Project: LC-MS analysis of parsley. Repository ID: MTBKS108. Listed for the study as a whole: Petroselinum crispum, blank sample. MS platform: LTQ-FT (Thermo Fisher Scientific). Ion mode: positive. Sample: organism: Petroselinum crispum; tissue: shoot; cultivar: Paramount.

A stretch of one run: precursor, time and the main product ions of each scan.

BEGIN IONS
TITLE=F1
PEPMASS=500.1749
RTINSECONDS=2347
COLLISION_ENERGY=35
144.0689 7
162.0913 15
179.0606 5
288.1810 4
306.1678 4
308.1128 100
324.2872 4
380.1889 16
481.3624 9
482.2219 38
END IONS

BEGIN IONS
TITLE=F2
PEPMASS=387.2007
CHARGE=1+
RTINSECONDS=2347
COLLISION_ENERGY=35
149.1006 8
163.0188 5
191.1597 21
207.0071 16
209.1442 100
222.1150 6
226.9424 87
370.2552 9
371.1156 39
380.1845 7
END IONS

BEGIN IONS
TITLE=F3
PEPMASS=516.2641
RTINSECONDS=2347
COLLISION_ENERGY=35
209.1268 24
336.1978 30
366.1107 79
384.2631 34
445.4946 26
472.3216 27
480.1979 24
486.1699 53
497.7355 46
498.3398 100
END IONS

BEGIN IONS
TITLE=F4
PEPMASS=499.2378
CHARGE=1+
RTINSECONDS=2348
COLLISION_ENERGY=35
144.1016 8
161.9232 23
179.0726 7
204.1827 4
306.2347 5
308.1084 100
324.1320 4
380.1150 19
481.4726 3
482.3139 34
END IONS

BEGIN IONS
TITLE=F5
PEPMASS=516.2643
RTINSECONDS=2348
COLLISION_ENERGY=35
209.1414 35
308.0660 32
336.1476 43
366.1451 97
369.2592 26
387.0361 39
484.9752 36
486.1074 48
497.7798 98
498.4294 100
END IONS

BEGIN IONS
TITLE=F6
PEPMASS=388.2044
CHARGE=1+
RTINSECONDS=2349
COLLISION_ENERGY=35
206.9585 12
208.1360 18
222.2046 29
225.9630 12
288.2330 8
344.3608 8
353.2812 13
370.0729 100
371.3056 21
379.3365 15
END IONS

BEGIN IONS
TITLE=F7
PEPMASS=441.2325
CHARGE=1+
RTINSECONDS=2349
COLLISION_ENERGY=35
146.9445 15
193.0344 16
278.7824 9
294.8428 9
308.2604 11
309.0586 25
396.2357 100
397.3107 46
422.4311 15
423.2939 46
END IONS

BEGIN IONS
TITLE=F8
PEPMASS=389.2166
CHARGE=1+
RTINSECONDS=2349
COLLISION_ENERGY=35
148.9975 10
163.1667 7
191.0251 23
207.1165 22
209.0891 100
227.0432 91
343.2330 5
353.2693 5
370.4566 9
371.2210 41
END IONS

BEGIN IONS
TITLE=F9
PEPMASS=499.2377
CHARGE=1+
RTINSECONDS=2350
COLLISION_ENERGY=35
144.0053 9
162.0640 20
178.9579 7
204.1259 6
288.2229 5
306.1353 5
308.1528 100
324.2337 4
380.2292 24
482.1264 55
END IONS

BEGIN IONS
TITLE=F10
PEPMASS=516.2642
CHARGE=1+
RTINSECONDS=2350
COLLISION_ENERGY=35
336.2338 17
366.1296 35
369.2829 17
384.2869 15
386.8970 16
449.4590 14
472.2546 20
483.1846 15
498.1858 100
499.3705 23
END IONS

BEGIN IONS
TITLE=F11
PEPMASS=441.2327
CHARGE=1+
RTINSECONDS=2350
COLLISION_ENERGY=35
193.0288 12
278.8408 29
308.0224 11
308.9594 41
395.1974 11
396.2244 100
397.2796 54
405.3512 10
422.2694 18
423.2189 47
END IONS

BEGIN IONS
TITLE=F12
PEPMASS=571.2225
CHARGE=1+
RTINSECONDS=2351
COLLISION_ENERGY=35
230.9708 34
249.0517 20
377.0196 42
395.1152 100
407.0554 44
424.8031 49
485.1736 40
527.2390 57
552.6972 47
553.4480 27
END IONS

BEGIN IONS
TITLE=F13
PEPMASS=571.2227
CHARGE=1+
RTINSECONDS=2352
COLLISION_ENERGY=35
231.0639 26
351.2297 24
377.0251 60
395.1751 100
407.1646 23
424.7672 33
485.1943 29
527.3337 63
552.3794 31
553.2819 55
END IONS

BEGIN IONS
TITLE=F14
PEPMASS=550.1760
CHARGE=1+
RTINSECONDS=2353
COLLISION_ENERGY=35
231.0149 8
301.1306 100
302.1339 48
339.0924 7
388.4574 5
389.1757 6
407.0359 11
424.9978 6
505.1216 5
532.1958 4
END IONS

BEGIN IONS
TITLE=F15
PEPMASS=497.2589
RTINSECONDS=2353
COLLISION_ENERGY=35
259.1937 14
289.1842 12
335.3156 17
440.5111 12
451.3246 15
453.2950 21
460.7772 12
461.4040 17
479.2204 100
480.1863 14
END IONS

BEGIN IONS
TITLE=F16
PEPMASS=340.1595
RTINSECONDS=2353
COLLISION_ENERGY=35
144.9259 3
207.0420 80
231.0820 8
248.8741 100
266.1884 2
322.1384 11
322.8399 24
END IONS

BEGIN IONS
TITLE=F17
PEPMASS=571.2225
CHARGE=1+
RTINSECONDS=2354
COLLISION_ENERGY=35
230.8800 35
376.9459 46
395.0131 100
406.7843 28
424.6651 47
450.4555 21
485.2325 23
527.2113 41
552.4326 28
553.2272 64
END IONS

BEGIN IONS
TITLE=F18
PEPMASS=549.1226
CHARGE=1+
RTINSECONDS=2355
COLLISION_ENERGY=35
301.1133 100
463.1077 2
505.2047 5
END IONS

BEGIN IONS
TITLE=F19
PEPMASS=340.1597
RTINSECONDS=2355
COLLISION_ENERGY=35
144.9225 3
207.0455 95
231.0764 5
248.8845 100
278.9559 2
321.1263 8
322.1830 13
322.8148 25
END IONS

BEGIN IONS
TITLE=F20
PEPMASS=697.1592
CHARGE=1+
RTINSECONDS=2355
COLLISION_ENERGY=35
287.2383 87
322.3632 13
449.1597 43
477.4094 19
521.2986 38
535.1281 60
565.3161 22
665.4014 100
678.3989 42
679.2446 19
END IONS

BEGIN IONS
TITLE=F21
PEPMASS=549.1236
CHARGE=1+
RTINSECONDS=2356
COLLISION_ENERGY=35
301.1067 100
463.2597 2
505.0931 5
END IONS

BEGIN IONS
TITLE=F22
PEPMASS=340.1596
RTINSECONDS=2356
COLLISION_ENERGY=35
144.8673 4
207.0409 90
231.0578 7
248.9841 100
321.0867 7
322.1708 19
322.9226 27
END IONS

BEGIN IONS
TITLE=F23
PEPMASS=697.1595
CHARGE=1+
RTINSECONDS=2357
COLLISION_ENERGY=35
287.1588 100
449.1889 39
477.3646 30
520.5804 28
521.4066 30
535.2703 92
565.2736 31
665.3934 58
678.2430 51
679.4288 54
END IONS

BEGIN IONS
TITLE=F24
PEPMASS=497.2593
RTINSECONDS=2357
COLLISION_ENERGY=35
315.3901 8
333.3112 9
335.2631 7
409.0315 12
437.1262 14
449.0476 8
451.2350 10
453.3721 15
460.7867 10
479.1474 100
END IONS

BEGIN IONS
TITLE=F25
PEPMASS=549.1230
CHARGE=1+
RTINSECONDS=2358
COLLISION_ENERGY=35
301.1079 100
463.1954 2
505.1389 5
END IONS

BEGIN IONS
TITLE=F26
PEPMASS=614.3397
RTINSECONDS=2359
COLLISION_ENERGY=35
434.2081 16
452.3627 38
459.3087 16
466.3644 14
481.4450 22
563.7123 17
570.3552 16
595.4024 31
596.3344 100
597.3334 24
END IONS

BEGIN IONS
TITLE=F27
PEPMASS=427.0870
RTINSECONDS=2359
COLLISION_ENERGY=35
132.9962 2
179.0280 100
230.9343 3
409.2795 3
END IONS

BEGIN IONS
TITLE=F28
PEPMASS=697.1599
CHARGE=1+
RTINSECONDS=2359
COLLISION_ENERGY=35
287.2033 100
449.2736 45
477.2849 38
521.4485 96
534.4520 42
535.3046 85
565.1478 55
665.3802 49
678.3901 76
679.4078 75
END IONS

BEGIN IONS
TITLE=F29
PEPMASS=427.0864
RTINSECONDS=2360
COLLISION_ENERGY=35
133.0033 2
178.9993 100
231.0009 3
408.1794 2
409.2166 3
END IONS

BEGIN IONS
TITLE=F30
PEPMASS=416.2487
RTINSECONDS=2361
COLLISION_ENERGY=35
195.0681 18
237.1055 100
398.2962 3
399.0199 3
END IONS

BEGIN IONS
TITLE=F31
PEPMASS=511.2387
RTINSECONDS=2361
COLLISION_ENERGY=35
331.2581 20
334.8242 12
348.2497 27
349.2705 27
465.1490 14
467.2096 14
475.1921 11
493.2548 100
494.2087 25
501.7620 12
END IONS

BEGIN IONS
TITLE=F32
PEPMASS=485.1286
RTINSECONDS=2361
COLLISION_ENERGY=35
306.7984 5
322.3389 9
323.1292 24
333.0721 13
335.1229 100
355.1711 4
441.2900 4
448.2666 20
466.2569 57
467.2669 47
END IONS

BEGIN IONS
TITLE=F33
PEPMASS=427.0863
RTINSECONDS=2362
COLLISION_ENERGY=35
132.9954 3
178.9629 100
230.9590 2
END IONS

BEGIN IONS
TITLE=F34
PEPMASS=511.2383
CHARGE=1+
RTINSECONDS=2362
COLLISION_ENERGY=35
331.3250 18
348.3372 34
349.2222 18
379.2043 15
465.3120 17
467.2729 29
483.2048 13
492.5443 15
493.2603 100
494.3715 35
END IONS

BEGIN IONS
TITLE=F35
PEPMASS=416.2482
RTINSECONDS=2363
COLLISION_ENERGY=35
195.1708 17
237.0574 100
398.2736 3
399.0550 2
END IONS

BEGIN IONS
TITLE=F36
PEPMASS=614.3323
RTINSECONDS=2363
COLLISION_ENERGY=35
452.3936 13
453.2996 15
467.5554 18
518.4912 14
563.9338 27
570.4373 16
583.3464 19
595.2598 24
596.3425 100
606.3502 26
END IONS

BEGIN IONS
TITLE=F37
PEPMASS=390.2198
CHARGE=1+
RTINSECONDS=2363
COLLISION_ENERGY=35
165.1417 10
227.2261 17
228.1320 20
246.7506 10
336.9116 20
345.2219 9
354.0557 14
372.2130 100
373.2310 10
380.9061 20
END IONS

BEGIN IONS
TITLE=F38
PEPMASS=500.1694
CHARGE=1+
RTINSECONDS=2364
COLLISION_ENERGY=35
162.0977 4
179.0887 6
193.0797 3
288.2448 2
308.0897 100
338.0052 2
344.3531 3
380.1688 4
481.2485 5
482.3222 10
END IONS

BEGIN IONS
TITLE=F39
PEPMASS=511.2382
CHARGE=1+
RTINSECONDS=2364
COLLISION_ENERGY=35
173.1382 29
335.1622 20
348.3546 25
349.2421 28
450.7366 28
465.1953 21
492.5627 30
493.2776 100
494.2160 26
501.7929 27
END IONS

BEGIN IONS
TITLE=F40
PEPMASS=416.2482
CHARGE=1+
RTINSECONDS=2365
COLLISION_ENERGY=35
195.0251 19
237.0709 100
END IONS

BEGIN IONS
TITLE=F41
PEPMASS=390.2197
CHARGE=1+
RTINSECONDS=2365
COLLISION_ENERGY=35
189.0446 12
228.0513 37
284.0593 38
309.0078 12
318.9101 32
336.9957 34
343.9262 13
354.9997 25
372.2139 100
381.3940 15
END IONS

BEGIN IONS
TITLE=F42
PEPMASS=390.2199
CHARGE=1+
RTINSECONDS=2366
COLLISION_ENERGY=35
229.0189 17
284.1394 53
318.9872 61
336.8948 77
346.1335 17
354.2346 18
354.9855 26
372.1745 100
373.0894 21
381.0856 15
END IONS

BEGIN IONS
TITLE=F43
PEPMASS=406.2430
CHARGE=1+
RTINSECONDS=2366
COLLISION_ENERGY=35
117.8825 12
189.0864 20
191.1249 10
226.8162 11
359.7979 11
383.3855 18
387.1671 22
388.1999 100
389.0434 54
397.2716 92
END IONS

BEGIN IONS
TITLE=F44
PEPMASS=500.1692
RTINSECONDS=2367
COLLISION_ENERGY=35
161.0763 2
162.0599 2
179.0283 6
193.0569 4
308.1876 100
335.0453 3
344.3124 4
380.1445 2
481.2888 6
482.3183 8
END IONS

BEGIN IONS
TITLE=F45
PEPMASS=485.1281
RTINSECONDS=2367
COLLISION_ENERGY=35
306.8512 7
323.1354 26
333.1542 20
335.2054 100
441.3483 8
448.1994 23
449.0919 15
466.3109 60
467.3101 57
475.5710 5
END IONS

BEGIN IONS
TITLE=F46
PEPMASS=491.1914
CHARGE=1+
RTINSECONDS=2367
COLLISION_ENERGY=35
163.0166 21
242.1262 16
310.9778 18
315.3129 14
323.1949 24
328.7006 14
447.2306 19
455.3559 27
472.2337 45
473.2696 100
END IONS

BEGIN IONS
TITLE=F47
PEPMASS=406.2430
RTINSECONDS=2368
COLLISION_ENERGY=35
189.0817 18
317.2655 11
356.2161 13
360.3132 12
362.1576 18
370.2357 12
387.4776 34
388.2943 100
389.0941 71
397.1920 72
END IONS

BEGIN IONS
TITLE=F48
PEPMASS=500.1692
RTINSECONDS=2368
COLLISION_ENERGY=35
161.0406 3
162.0800 2
179.0310 7
193.1005 5
308.1624 100
344.3007 2
481.2774 2
482.3772 5
END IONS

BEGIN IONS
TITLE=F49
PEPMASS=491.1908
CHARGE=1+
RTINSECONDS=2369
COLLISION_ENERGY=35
163.0299 35
242.1934 17
311.1704 31
315.2769 39
323.2485 26
446.3574 35
447.3733 19
455.3091 21
472.5238 61
473.2812 100
END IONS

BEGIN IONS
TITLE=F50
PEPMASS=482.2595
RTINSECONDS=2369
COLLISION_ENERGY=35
320.1302 10
331.1489 8
400.8755 7
446.3659 22
451.4807 7
464.1838 100
465.0668 24
466.3551 8
467.7238 10
473.2266 8
END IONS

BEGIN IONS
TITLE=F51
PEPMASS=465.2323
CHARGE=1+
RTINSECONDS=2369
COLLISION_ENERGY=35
153.1380 12
295.0121 9
303.1086 10
419.3350 10
420.4010 24
421.4035 17
429.1817 12
446.2568 21
447.3098 100
456.1297 13
END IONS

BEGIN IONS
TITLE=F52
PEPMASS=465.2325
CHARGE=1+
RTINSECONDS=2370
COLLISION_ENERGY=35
153.0363 14
285.0131 11
295.0153 11
303.2955 14
312.1866 10
420.2555 21
421.3261 10
429.2195 16
446.2992 29
447.3443 100
END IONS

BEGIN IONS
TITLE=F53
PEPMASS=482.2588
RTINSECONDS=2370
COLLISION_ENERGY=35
301.0793 11
320.2203 19
333.1774 16
406.2165 10
427.7696 9
438.2002 16
446.4361 20
464.3213 100
465.2635 17
467.6516 15
END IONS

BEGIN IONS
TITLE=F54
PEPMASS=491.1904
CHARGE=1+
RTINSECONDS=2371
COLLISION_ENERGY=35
161.0763 31
163.0602 61
241.9507 38
310.9406 49
315.1067 29
323.1924 71
446.4737 32
455.3338 67
472.3623 62
473.1995 100
END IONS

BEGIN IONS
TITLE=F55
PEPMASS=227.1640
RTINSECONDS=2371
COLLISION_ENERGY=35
97.0452 60
149.1334 7
165.1737 10
167.1932 6
168.9979 62
181.0331 6
182.9234 6
191.1188 30
199.1936 15
209.1080 100
END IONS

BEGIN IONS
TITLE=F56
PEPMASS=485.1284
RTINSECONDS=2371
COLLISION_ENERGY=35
321.0240 12
323.0486 53
333.1582 20
335.1958 97
355.0034 10
408.4693 12
448.2331 27
449.1533 14
466.1449 86
467.3516 100
END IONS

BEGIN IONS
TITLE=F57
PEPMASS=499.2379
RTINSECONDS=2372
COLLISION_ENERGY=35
160.9940 34
319.0952 41
333.2114 12
335.1133 32
337.0150 40
338.8901 22
455.4321 19
463.1110 27
481.2880 100
490.4057 18
END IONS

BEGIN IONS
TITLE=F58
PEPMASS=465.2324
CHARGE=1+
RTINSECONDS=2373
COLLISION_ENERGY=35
152.9704 15
285.1885 9
295.0226 23
303.1732 21
314.9301 12
420.3481 11
428.8627 17
429.4665 13
446.5154 42
447.3210 100
END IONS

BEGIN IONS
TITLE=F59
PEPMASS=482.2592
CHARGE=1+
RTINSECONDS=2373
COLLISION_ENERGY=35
284.7621 24
316.1984 51
333.2791 54
433.6748 32
436.3650 24
446.0840 70
463.7833 78
464.4247 100
465.2790 44
472.7842 31
END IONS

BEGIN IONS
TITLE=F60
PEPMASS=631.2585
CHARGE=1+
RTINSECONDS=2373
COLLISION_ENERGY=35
181.9905 29
401.3412 24
455.3121 28
468.3226 22
498.2703 100
499.2435 45
584.0363 56
587.4752 25
612.3531 82
613.2844 72
END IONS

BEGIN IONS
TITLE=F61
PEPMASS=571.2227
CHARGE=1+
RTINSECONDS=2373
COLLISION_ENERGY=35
294.1281 41
295.3025 45
376.9941 58
378.1260 41
424.7944 45
437.4835 34
449.2999 37
450.3922 35
553.5578 95
554.3215 100
END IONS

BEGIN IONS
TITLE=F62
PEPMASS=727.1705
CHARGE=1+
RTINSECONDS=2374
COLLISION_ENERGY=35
317.1899 100
359.2166 11
479.1672 87
550.2339 12
564.7328 21
565.3385 91
682.9507 10
683.6333 12
708.3176 26
709.5001 42
END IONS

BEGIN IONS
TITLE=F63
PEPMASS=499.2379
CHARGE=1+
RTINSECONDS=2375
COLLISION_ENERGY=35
160.8746 16
319.1791 33
320.6907 16
322.9489 17
333.1878 13
335.0774 35
337.1442 21
338.8096 19
480.5674 24
481.2422 100
END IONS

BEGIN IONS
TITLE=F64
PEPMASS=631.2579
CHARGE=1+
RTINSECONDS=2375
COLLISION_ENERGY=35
455.3633 52
498.3170 82
499.4615 45
582.3896 38
585.2363 27
587.5089 26
595.4211 52
612.3818 91
613.3929 100
614.3670 26
END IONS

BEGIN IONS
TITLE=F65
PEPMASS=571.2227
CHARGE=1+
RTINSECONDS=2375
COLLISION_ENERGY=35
213.1900 25
360.2216 18
377.2410 27
378.1517 27
410.1729 25
449.3325 21
451.3348 24
528.2489 24
553.2071 47
554.1622 100
END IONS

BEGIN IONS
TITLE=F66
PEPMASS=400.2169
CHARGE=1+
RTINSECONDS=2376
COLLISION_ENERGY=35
115.0258 11
162.9125 8
220.8811 12
250.9162 26
258.2881 11
258.9579 35
294.8645 100
381.0138 9
382.2780 61
382.9561 28
END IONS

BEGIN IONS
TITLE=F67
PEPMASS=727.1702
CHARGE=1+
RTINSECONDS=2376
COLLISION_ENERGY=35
317.2115 99
359.2160 10
433.2657 8
479.2083 50
550.5546 6
565.1502 100
595.2986 5
683.4559 5
708.7772 15
709.5839 12
END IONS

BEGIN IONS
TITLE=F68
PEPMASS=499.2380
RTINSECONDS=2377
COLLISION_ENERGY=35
160.9816 34
319.3044 28
335.2120 52
337.0927 48
338.9743 27
370.2423 10
455.3329 16
463.2740 34
481.2473 100
490.1116 13
END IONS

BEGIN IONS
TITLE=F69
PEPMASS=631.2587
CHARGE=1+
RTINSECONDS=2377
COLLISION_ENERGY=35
374.4348 18
439.6904 12
453.9746 15
455.4161 41
498.2450 41
582.3049 14
587.3113 15
595.3662 28
612.2647 56
613.2681 100
END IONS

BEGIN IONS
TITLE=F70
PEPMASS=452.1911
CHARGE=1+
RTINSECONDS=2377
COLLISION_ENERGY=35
144.0417 14
252.1995 2
270.1550 35
288.1629 100
306.2284 6
408.3764 5
END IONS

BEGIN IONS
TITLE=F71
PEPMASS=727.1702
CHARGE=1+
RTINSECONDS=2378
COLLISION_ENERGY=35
317.2212 65
318.2212 50
479.2433 43
480.0687 45
565.1977 100
566.1331 52
683.4063 18
684.4157 20
709.4758 36
710.3342 34
END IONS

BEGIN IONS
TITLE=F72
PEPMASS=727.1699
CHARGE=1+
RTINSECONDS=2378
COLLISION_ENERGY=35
317.1634 100
359.2417 18
479.1547 70
565.1200 63
629.9694 5
633.9725 6
664.8631 9
691.3651 6
703.3815 8
708.5566 11
END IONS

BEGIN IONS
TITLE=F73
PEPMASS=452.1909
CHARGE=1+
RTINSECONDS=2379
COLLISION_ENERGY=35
144.0844 11
252.1504 2
270.1722 33
288.1449 100
306.2517 5
408.3589 6
END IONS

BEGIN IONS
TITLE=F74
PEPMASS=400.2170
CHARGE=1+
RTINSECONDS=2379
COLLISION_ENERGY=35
115.0649 6
163.0008 10
250.1975 5
250.9691 33
258.2367 14
258.9216 36
268.0568 4
294.3604 18
295.0807 100
382.6531 81
END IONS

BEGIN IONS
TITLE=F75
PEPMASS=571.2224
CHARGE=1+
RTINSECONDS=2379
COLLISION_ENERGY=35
377.0714 35
378.2330 28
438.0427 47
449.3489 34
450.2678 70
512.2068 38
536.2024 33
553.0823 30
554.2670 100
562.6657 35
END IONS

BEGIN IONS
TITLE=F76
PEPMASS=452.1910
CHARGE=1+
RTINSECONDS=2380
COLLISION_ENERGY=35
144.0808 11
252.2223 3
270.1428 33
288.1318 100
306.1961 5
390.3580 2
408.3009 5
END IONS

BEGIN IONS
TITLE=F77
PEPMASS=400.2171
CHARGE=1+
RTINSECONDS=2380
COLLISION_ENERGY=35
114.9249 6
220.2794 8
220.9925 7
240.9448 3
250.8968 26
258.1693 13
258.8915 20
268.0511 4
294.8818 100
381.3168 8
END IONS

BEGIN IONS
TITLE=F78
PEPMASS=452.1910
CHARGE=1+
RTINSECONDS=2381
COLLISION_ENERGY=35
144.0111 10
252.0691 2
270.1614 32
271.2175 5
288.1837 100
289.2786 17
306.1796 5
390.2617 2
408.3219 4
END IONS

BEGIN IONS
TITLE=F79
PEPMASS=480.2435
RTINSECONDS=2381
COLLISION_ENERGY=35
306.2245 19
317.1271 49
318.2852 61
341.0944 56
359.0698 97
380.2864 34
390.1335 21
399.3438 19
461.1777 19
462.2654 100
END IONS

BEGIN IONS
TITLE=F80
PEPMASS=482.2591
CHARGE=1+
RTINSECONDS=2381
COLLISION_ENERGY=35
333.1244 5
335.2183 6
407.4450 3
447.2099 38
465.2276 100
END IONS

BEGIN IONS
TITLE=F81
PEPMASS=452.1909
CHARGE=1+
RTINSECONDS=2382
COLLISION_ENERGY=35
144.0421 12
252.1828 2
270.1482 32
271.1419 9
288.1487 100
289.1822 22
306.1960 6
390.2559 3
408.2264 5
409.2891 3
END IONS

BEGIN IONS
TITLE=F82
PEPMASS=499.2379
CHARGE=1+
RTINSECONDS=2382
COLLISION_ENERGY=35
161.0097 5
162.0412 4
179.0872 10
193.1489 14
233.0689 2
308.1163 100
482.3715 2
END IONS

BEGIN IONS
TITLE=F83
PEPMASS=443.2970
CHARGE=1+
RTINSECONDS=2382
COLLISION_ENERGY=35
156.0442 33
157.0903 5
158.0588 16
175.1641 63
269.1991 4
271.2406 100
288.2487 8
367.2312 19
401.4666 7
425.3207 48
END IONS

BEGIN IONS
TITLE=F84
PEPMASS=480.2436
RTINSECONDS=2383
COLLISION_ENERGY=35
187.0351 17
299.9146 21
317.1183 28
318.1681 38
341.2148 20
359.1463 32
380.2572 13
399.0639 25
429.2863 12
462.2796 100
END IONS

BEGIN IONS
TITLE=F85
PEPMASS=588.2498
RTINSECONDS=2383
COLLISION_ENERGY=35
245.2736 30
377.2444 33
411.1962 33
455.2825 100
456.2427 55
529.2361 23
552.2448 28
569.3759 51
570.3506 100
570.9640 62
END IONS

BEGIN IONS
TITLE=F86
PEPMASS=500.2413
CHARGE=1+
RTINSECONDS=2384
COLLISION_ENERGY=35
160.9677 5
162.0409 3
179.0792 10
193.0786 16
308.1253 100
370.8855 3
482.2762 4
END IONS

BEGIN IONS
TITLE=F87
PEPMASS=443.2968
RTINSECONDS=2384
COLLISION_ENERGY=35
156.1191 31
158.0771 17
175.0435 60
228.1915 4
271.1679 100
288.2292 11
367.2635 11
401.2580 6
424.7510 6
425.3788 42
END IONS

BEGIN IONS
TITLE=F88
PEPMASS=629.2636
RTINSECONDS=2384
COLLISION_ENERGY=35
360.1426 34
435.1205 67
447.0881 70
452.9471 90
465.0037 86
483.1052 100
584.1696 63
585.3021 57
610.5658 73
611.3468 56
END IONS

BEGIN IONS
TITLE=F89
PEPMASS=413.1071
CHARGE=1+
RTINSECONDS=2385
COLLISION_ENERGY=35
147.0958 7
251.2227 5
346.7037 5
368.1245 8
369.3058 3
377.0818 12
394.3589 23
395.1578 100
403.4209 7
404.1764 6
END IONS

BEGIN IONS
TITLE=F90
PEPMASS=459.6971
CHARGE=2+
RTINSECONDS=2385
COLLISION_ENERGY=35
185.0429 12
251.1524 11
252.1700 12
261.1666 12
328.1078 11
416.2623 38
436.9284 100
441.2441 11
734.2575 19
737.3702 13
END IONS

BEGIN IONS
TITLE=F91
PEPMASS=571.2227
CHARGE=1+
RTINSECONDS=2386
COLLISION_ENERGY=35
231.0075 34
377.0265 100
394.9798 46
407.0427 29
424.6749 53
437.2357 34
449.2545 87
450.2414 56
552.6309 41
553.4351 26
END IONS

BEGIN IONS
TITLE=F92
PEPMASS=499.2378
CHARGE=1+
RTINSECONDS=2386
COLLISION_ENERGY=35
161.0864 5
162.0363 3
178.9832 10
192.9908 18
233.1148 2
308.1235 100
482.3133 3
END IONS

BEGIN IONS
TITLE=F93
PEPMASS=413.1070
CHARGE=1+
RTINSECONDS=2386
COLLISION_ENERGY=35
147.0961 6
205.0199 4
337.0010 4
358.7824 5
369.1976 6
377.1686 17
393.1341 3
395.1497 100
398.3366 3
403.6649 6
END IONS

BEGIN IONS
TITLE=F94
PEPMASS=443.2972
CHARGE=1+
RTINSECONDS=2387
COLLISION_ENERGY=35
156.1165 25
158.1044 15
175.0681 62
228.1880 4
271.1520 100
288.1780 10
367.3289 5
401.4657 4
424.6832 5
425.3820 46
END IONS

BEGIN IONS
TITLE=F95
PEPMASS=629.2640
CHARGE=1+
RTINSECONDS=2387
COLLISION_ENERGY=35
360.3184 59
435.0161 36
447.2010 52
453.0906 100
464.9885 56
482.8211 78
496.3218 35
584.1424 82
610.4645 79
611.4000 87
END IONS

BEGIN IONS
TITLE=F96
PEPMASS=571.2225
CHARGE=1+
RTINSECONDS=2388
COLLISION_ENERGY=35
231.1200 24
377.0217 86
394.9085 50
406.9406 42
424.7245 52
437.1789 28
449.2574 77
450.2493 100
552.4798 34
553.3201 56
END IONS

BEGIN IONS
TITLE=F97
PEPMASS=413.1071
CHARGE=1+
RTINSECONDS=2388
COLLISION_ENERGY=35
146.9819 5
205.1385 3
251.2366 3
308.3373 4
358.3974 3
367.0301 4
369.0833 3
377.2473 9
395.1231 100
404.3751 4
END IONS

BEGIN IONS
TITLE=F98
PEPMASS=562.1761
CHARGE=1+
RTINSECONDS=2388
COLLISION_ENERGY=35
327.0947 4
345.1609 14
358.9705 6
363.0303 3
377.1334 26
380.9911 4
394.4455 15
395.1731 100
412.3687 16
413.0084 45
END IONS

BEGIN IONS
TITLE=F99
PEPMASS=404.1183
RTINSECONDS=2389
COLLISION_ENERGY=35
230.9156 61
241.0780 47
242.1675 10
248.1132 14
248.8414 100
337.8749 8
350.9272 35
359.2302 13
368.8199 10
385.6578 65
END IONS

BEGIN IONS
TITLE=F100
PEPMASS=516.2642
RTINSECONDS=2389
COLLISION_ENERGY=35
332.2361 15
354.0161 18
369.2561 45
387.0955 13
472.1915 15
480.4430 14
483.3408 13
498.1932 100
499.1843 30
507.1517 15
END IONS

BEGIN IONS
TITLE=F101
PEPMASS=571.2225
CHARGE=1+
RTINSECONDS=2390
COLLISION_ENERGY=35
359.0970 27
377.0383 91
389.0436 22
395.0811 51
406.7695 38
424.8582 50
449.3300 100
450.3102 98
552.7031 68
553.4225 32
END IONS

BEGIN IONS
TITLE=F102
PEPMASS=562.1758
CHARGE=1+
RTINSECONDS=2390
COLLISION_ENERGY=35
230.9660 3
327.1327 3
345.0441 12
359.1020 6
377.1475 17
381.0089 4
395.0803 100
412.1511 6
412.9255 49
544.3459 4
END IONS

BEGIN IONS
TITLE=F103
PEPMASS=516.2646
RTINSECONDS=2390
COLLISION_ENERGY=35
350.2301 13
354.1835 37
369.1584 100
386.9214 15
441.2694 16
480.2916 21
492.2993 19
498.3022 88
499.2267 68
507.3058 12
END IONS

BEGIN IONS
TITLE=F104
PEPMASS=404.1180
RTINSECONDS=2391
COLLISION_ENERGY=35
231.0507 66
241.0696 63
248.2827 20
249.0012 100
350.9277 28
359.1708 20
368.8851 25
385.3535 48
386.0302 26
394.6675 19
END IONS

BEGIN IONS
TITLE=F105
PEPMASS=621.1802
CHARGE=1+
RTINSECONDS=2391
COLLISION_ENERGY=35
483.2887 26
501.3051 7
525.1714 5
537.2437 7
549.2141 3
555.2496 10
567.2019 6
585.1966 23
603.2137 100
END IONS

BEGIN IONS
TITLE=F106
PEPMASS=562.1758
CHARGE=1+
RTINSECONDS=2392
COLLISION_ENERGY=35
230.8783 2
327.0159 4
344.9955 10
359.0740 4
362.8505 3
377.2436 16
380.9429 6
395.0029 100
412.8094 52
544.2455 3
END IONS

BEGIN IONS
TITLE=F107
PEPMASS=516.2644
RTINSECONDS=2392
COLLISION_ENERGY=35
179.0081 11
332.1609 12
369.2020 35
384.1467 17
396.6971 14
483.2484 15
487.0292 17
498.1796 100
499.3615 32
500.4133 11
END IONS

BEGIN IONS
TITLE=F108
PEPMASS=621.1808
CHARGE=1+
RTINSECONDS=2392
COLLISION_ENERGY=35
483.2264 24
501.2325 9
507.2607 2
525.2444 5
537.2440 8
549.3244 3
555.2347 13
567.1769 5
585.2857 22
603.2341 100
END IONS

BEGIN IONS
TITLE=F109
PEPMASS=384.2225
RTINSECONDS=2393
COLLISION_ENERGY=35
123.0971 3
141.0069 5
158.9201 6
186.9628 3
204.9927 100
213.0439 6
295.1240 4
326.1755 2
END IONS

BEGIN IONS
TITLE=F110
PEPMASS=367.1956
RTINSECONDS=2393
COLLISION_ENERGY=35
205.1813 20
294.1935 27
295.3393 15
312.2816 18
321.1854 17
330.2922 36
331.2643 19
348.3930 89
349.2189 100
358.3652 13
END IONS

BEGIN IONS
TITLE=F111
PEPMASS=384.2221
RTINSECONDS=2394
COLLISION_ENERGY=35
123.1000 2
141.0061 3
159.0706 4
185.0662 2
205.0021 100
213.1513 5
295.1364 3
326.2463 2
366.0892 8
366.9480 16
END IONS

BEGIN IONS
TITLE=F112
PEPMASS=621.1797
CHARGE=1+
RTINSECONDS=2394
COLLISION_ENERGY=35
483.1760 24
501.2001 10
525.3577 6
537.1542 6
549.3428 3
555.2798 14
567.3372 6
585.2372 21
603.2273 100
END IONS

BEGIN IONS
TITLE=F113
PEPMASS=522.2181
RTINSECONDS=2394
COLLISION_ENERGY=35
181.1167 16
306.2914 5
324.8068 5
343.1732 7
344.4188 6
345.3091 100
346.3196 40
359.3991 4
360.1630 4
503.8605 19
END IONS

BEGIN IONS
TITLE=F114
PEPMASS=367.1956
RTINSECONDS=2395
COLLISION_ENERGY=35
277.1342 15
298.2372 14
312.3443 19
313.2801 16
319.1270 12
320.9309 20
330.3722 31
331.3312 28
348.2737 88
349.1720 100
END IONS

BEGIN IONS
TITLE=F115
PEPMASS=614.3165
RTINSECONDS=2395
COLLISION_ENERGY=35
406.1207 18
481.2739 44
567.3236 28
568.4766 18
570.3352 34
582.8588 17
595.2525 48
596.2943 100
604.7532 19
606.2662 33
END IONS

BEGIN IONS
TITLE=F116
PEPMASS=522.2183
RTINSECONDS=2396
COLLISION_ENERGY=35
181.0859 21
325.1202 7
342.2347 4
343.0353 6
345.2193 100
346.2222 36
360.2452 5
441.7958 4
503.3174 7
504.4001 11
END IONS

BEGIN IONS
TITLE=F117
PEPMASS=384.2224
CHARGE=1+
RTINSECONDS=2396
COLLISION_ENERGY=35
123.1021 2
141.0838 5
158.9980 4
205.0303 100
213.1238 3
295.0077 4
365.6558 3
366.2822 7
366.9333 13
END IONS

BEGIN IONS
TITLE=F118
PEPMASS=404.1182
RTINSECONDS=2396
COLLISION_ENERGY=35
230.8397 62
241.0982 29
248.2890 20
248.9760 100
341.3352 8
351.1261 18
357.9142 12
359.2176 12
368.7498 19
394.4142 6
END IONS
